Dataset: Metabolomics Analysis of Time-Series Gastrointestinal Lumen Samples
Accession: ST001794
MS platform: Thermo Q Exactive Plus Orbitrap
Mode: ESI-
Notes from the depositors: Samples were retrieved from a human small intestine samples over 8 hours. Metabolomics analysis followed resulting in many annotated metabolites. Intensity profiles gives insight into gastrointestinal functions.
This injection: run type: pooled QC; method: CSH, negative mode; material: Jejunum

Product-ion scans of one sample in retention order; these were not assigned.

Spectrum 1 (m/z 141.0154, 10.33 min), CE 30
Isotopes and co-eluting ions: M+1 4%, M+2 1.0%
80.4163 100
73.5738 90

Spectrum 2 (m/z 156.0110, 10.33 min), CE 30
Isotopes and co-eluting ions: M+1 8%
156.0110 100
92.0490 44
79.9795 5
78.9719 2

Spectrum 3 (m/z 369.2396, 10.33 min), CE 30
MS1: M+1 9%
202.9270 100
80.8981 92
354.1067 77
89.0555 75

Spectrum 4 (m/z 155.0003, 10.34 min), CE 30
72.9916 100
73.0278 9
143.8911 6
149.0127 5

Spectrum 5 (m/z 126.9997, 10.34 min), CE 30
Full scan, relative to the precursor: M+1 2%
114.0802 100
105.3479 98

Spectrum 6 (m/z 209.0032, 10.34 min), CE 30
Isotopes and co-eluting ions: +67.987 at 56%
126.9997 100
141.0153 22
76.9684 9
191.0557 6
99.0051 4
94.9793 4
201.0853 3
144.0577 2
84.9890 2

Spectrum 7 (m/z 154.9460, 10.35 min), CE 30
154.9459 100
72.9916 20
73.0278 1
141.0997 1

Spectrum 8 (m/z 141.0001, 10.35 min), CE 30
122.7290 100
98.2933 95
108.8235 94

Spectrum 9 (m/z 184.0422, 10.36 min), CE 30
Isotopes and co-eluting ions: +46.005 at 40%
184.0422 100
166.0315 11
76.9683 6
94.9790 5
182.0262 2
78.9841 1

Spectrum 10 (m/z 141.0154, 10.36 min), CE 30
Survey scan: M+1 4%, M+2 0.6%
98.8441 100

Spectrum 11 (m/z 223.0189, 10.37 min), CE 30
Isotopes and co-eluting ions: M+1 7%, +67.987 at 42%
141.0154 100
99.0048 5
141.0509 4

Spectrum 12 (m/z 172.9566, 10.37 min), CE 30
154.9459 100
172.9565 20
